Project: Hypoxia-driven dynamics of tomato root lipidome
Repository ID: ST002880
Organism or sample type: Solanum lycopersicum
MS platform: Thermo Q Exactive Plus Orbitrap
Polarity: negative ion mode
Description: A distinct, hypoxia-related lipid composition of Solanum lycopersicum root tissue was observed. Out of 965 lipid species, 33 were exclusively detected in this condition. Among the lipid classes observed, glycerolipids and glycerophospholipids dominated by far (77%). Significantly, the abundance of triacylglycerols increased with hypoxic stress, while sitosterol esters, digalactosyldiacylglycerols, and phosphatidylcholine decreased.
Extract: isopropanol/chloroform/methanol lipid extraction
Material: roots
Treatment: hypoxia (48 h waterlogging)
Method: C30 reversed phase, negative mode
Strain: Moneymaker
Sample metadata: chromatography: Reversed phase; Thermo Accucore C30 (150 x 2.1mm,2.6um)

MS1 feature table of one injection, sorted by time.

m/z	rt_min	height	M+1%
136.8904	9.70	4.1e5	-
622.4117	9.70	3.9e5	-
183.8970	9.70	3.7e5	-
173.9252	9.70	2.8e5	-
190.8874	9.70	2.5e5	-
572.4526	9.70	2.3e5	-
148.9176	9.70	2.2e5	-
381.3372	9.70	2.0e5	-
849.5134	9.70	2.0e5	45
184.8889	9.70	1.9e5	-
752.4863	9.70	1.9e5	-
102.9305	9.70	1.9e5	-
206.9721	9.70	1.7e5	-
161.8929	9.70	1.5e5	-
883.4053	9.70	1.4e5	-
339.1998	9.70	1.3e5	-
260.8990	9.70	1.3e5	-
409.8448	9.70	1.1e5	-
520.4003	9.70	1.1e5	-
323.8845	9.70	1.1e5	-
139.0058	9.70	1.1e5	-
198.8636	9.70	1.1e5	-
253.8822	9.70	1.1e5	-
204.8819	9.70	1.1e5	-
160.9899	9.70	1.0e5	-
173.8680	9.70	1.0e5	-
202.8823	9.70	9.6e4	-
216.8532	9.70	9.4e4	-
164.8944	9.70	9.3e4	-
410.8426	9.70	9.0e4	-
235.0846	9.70	8.9e4	-
491.7834	9.70	8.8e4	-
294.9503	9.70	8.5e4	-
872.2913	9.70	8.3e4	-
490.7857	9.70	8.1e4	-
489.7882	9.70	7.9e4	-
242.9433	9.70	7.6e4	-
225.0612	9.70	7.4e4	-
129.8780	9.70	7.2e4	-
334.8236	9.70	7.1e4	-
338.8578	9.70	7.1e4	-
174.9551	9.73	4.8e5	-
340.8594	9.73	4.1e5	-
401.3270	9.73	3.7e5	22
343.8522	9.73	3.6e5	-
146.9223	9.73	3.5e5	-
260.9161	9.73	3.4e5	-
631.4946	9.73	3.4e5	41
224.8797	9.73	3.4e5	-
134.9205	9.73	3.4e5	-
128.0339	9.73	2.9e5	-
689.4243	9.73	2.9e5	49
158.9675	9.73	2.8e5	-
231.9313	9.73	2.7e5	-
764.5166	9.73	2.1e5	35
647.4533	9.73	2.0e5	45
329.9015	9.73	1.9e5	-
187.8879	9.73	1.9e5	-
159.8927	9.73	1.9e5	-
332.8265	9.73	1.8e5	-
638.4274	9.73	1.7e5	-
325.1843	9.73	1.7e5	-
293.1764	9.73	1.7e5	-
159.0405	9.73	1.6e5	-
135.8935	9.73	1.6e5	-
311.1689	9.73	1.5e5	-
128.9582	9.73	1.5e5	-
186.8871	9.73	1.4e5	-
236.0825	9.73	1.4e5	-
185.8941	9.73	1.4e5	-
314.8605	9.73	1.3e5	-
148.9379	9.73	1.2e5	-
873.2896	9.73	1.2e5	-
137.0343	9.73	1.1e5	-
139.9068	9.73	1.1e5	-
791.4937	9.73	1.1e5	-
204.9397	9.73	1.1e5	-
392.8377	9.73	1.1e5	-
158.8921	9.73	1.1e5	-
786.4925	9.73	1.1e5	-
277.8880	9.73	1.1e5	-
566.4424	9.73	1.0e5	-
189.8881	9.73	1.0e5	-
165.0182	9.73	9.4e4	-
128.9272	9.73	9.1e4	-
103.5307	9.73	9.1e4	-
190.9276	9.73	9.0e4	-
151.9877	9.73	8.8e4	-
344.8511	9.73	8.5e4	-
106.9170	9.73	8.4e4	-
129.9745	9.73	8.1e4	-
322.8866	9.73	8.0e4	-
757.5279	9.73	7.6e4	-
737.4406	9.73	7.3e4	-
208.8847	9.73	7.2e4	-
716.5316	9.73	7.1e4	-
116.9687	9.73	7.0e4	-
980.8740	9.73	6.9e4	-
150.9333	9.73	6.7e4	-
256.9549	9.73	6.6e4	-
